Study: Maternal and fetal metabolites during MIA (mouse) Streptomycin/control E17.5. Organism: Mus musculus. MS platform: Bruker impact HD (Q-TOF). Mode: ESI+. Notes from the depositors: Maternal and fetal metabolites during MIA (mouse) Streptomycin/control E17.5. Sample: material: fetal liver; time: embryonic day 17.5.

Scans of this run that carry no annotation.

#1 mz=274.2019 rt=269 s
# Ion m/z, norm. int.
274.204, 100
85.026, 45
227.103, 11
79.007, 11
107.085, 9
138.090, 8
202.901, 8
84.043, 8
204.993, 7
229.021, 7
206.938, 7
146.996, 6
246.997, 6
262.983, 6

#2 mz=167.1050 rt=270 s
# Ion m/z, norm. int.
167.106, 100
84.960, 46
143.997, 20
162.005, 19
125.987, 17
127.006, 11
161.028, 10
149.013, 9
149.090, 7
131.002, 6
107.052, 5

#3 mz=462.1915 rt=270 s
# Ion m/z, norm. int.
462.194, 100
333.135, 30
162.022, 29
179.060, 21
130.051, 19
459.212, 19
177.040, 19
416.717, 16
435.201, 15
187.141, 15
293.141, 15
140.018, 14
360.947, 14
444.179, 14

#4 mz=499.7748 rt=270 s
# Ion m/z, norm. int.
86.096, 100
302.168, 99
159.090, 96
417.249, 82
129.104, 47
170.062, 44
209.137, 34
84.081, 28
187.092, 28
133.063, 26
406.781, 22
251.148, 21
433.927, 21
225.132, 19

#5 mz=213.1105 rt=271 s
# Ion m/z, norm. int.
213.113, 100
143.996, 14
209.056, 12
211.019, 11
209.036, 9
140.999, 8
84.964, 8
89.051, 8
177.066, 8
191.067, 8
182.080, 7
131.086, 6

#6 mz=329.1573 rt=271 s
# Ion m/z, norm. int.
329.159, 100
149.060, 14
286.962, 8
239.219, 7
283.008, 6
205.039, 6
292.001, 5
305.063, 5
273.147, 5
308.079, 5
327.174, 5
312.938, 5
134.058, 5
228.107, 5

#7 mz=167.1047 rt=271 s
# Ion m/z, norm. int.
167.106, 100
84.958, 52
125.984, 26
162.008, 25
144.000, 15
155.057, 12
120.083, 11
89.053, 10
121.016, 9
98.977, 7
125.964, 6
113.962, 5

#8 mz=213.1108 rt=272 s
# Ion m/z, norm. int.
213.111, 100
139.056, 14
165.005, 12
143.995, 11
135.083, 10
200.028, 9
128.067, 8
84.959, 8
149.940, 8
130.997, 6
183.145, 5

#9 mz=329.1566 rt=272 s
# Ion m/z, norm. int.
329.159, 100
282.949, 15
289.002, 14
148.095, 13
185.993, 13
109.100, 12
233.046, 12
307.213, 12
322.844, 12
207.139, 9
211.144, 9
147.001, 8
307.005, 8
86.088, 8

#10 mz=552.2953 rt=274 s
# Ion m/z, norm. int.
159.093, 100
526.959, 36
237.136, 27
245.093, 21
262.120, 20
160.097, 17
187.087, 15
350.217, 13
127.037, 12
545.267, 12
552.295, 11
263.121, 11
220.112, 11
129.101, 10

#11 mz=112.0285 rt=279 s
# Ion m/z, norm. int.
112.030, 100
109.006, 16
106.024, 5

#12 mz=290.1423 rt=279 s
# Ion m/z, norm. int.
290.143, 100
154.120, 11
132.012, 8
244.139, 7
273.116, 7
239.055, 6
249.074, 6
151.058, 5
98.977, 5
149.022, 5
253.059, 5
107.077, 5
273.220, 5
277.099, 5

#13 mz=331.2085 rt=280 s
# Ion m/z, norm. int.
331.210, 100
149.060, 13
135.082, 11
255.089, 10
289.983, 10
254.992, 9
177.009, 9
218.044, 9
186.943, 8
308.012, 8
329.121, 8
155.017, 7
256.190, 7
147.064, 7

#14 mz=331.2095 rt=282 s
# Ion m/z, norm. int.
331.212, 100
149.060, 14
329.187, 14
329.130, 6
248.149, 6
286.952, 6
191.015, 5
128.984, 5
256.999, 5
259.103, 5
243.031, 5
149.011, 4
246.992, 4
265.991, 4

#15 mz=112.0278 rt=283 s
# Ion m/z, norm. int.
112.030, 100
90.526, 16
97.009, 10

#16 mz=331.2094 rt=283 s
# Ion m/z, norm. int.
331.210, 100
127.111, 12
149.056, 12
329.192, 10
109.100, 8
220.994, 8
85.028, 7
263.058, 6
137.017, 6
161.089, 6
306.925, 5
318.996, 5
84.043, 5
177.040, 5

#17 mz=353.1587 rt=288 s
# Ion m/z, norm. int.
353.157, 100
259.025, 12
189.050, 11
335.106, 10
120.079, 9
154.122, 9
149.005, 9
329.065, 9
270.117, 8
293.027, 8
261.049, 7
200.925, 7
192.966, 7
250.003, 6

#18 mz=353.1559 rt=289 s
# Ion m/z, norm. int.
353.158, 100
271.976, 16
329.086, 16
296.088, 14
215.057, 12
243.017, 12
179.047, 11
189.003, 11
186.970, 11
244.028, 10
306.052, 10
267.044, 10
333.189, 10
291.029, 9

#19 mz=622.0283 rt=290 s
# Ion m/z, norm. int.
622.028, 100
311.084, 22
477.979, 6
393.958, 4
86.094, 4
455.984, 4
177.087, 4
313.076, 4
289.952, 3
156.071, 3
243.934, 3
475.999, 3
413.968, 3
226.117, 3

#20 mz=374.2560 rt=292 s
# Ion m/z, norm. int.
374.254, 100
263.995, 13
332.662, 12
330.086, 10
185.098, 9
285.020, 9
167.075, 8
228.979, 8
229.000, 8
287.109, 8
116.067, 8
193.795, 8
236.128, 8
298.164, 8

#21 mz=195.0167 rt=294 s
# Ion m/z, norm. int.
131.006, 100
156.147, 87
135.011, 82
176.104, 78
173.021, 76
89.058, 67
179.021, 64
128.995, 60
177.007, 51
172.995, 44
135.040, 40
162.043, 27
131.076, 24

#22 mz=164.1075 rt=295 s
# Ion m/z, norm. int.
164.107, 100
94.063, 19
117.053, 16
151.066, 15
114.889, 12
149.064, 12
149.090, 12
105.032, 9
91.050, 8
88.041, 7
128.052, 6
139.986, 5

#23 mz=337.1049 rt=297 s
# Ion m/z, norm. int.
337.106, 100
263.009, 4
221.079, 4
120.077, 4
225.984, 4
319.976, 4
308.141, 4
191.196, 4
238.987, 4
258.993, 4
185.054, 4
240.008, 3
335.188, 3
244.950, 3

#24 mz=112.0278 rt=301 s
# Ion m/z, norm. int.
112.027, 100
93.023, 24
88.027, 17
99.048, 15
99.014, 8
75.044, 7

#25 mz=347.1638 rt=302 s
# Ion m/z, norm. int.
347.163, 100
331.961, 18
97.075, 11
298.117, 9
345.231, 8
194.978, 8
95.050, 8
245.135, 8
319.116, 7
95.088, 7
187.008, 7
223.040, 7
237.026, 7
127.037, 7

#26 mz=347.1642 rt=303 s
# Ion m/z, norm. int.
347.165, 100
244.140, 39
154.126, 18
255.078, 13
244.168, 12
309.087, 11
305.132, 9
271.041, 8
336.137, 8
186.076, 8
259.984, 8
143.027, 7
223.053, 7
220.882, 7

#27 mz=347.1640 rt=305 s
# Ion m/z, norm. int.
347.162, 100
328.075, 7
244.129, 6
184.111, 6
217.990, 6
262.004, 5
234.973, 5
154.126, 5
345.182, 5
288.016, 5
172.118, 5
245.140, 4
328.156, 4
129.049, 4

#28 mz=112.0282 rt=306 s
# Ion m/z, norm. int.
112.027, 100
93.018, 28
84.015, 17
87.120, 17
99.020, 15
99.006, 12

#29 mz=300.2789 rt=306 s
# Ion m/z, norm. int.
300.280, 100
140.142, 35
235.159, 11
248.012, 9
257.046, 8
263.732, 8
153.085, 7
175.039, 6
209.154, 6
135.078, 6
275.204, 6
239.120, 6
179.179, 6
210.154, 6

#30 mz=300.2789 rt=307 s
# Ion m/z, norm. int.
300.278, 100
175.048, 15
140.144, 11
236.168, 9
222.112, 6
118.066, 5
141.150, 5
163.014, 5
217.992, 5
279.085, 5
159.977, 4
131.049, 4
267.056, 4
188.030, 4
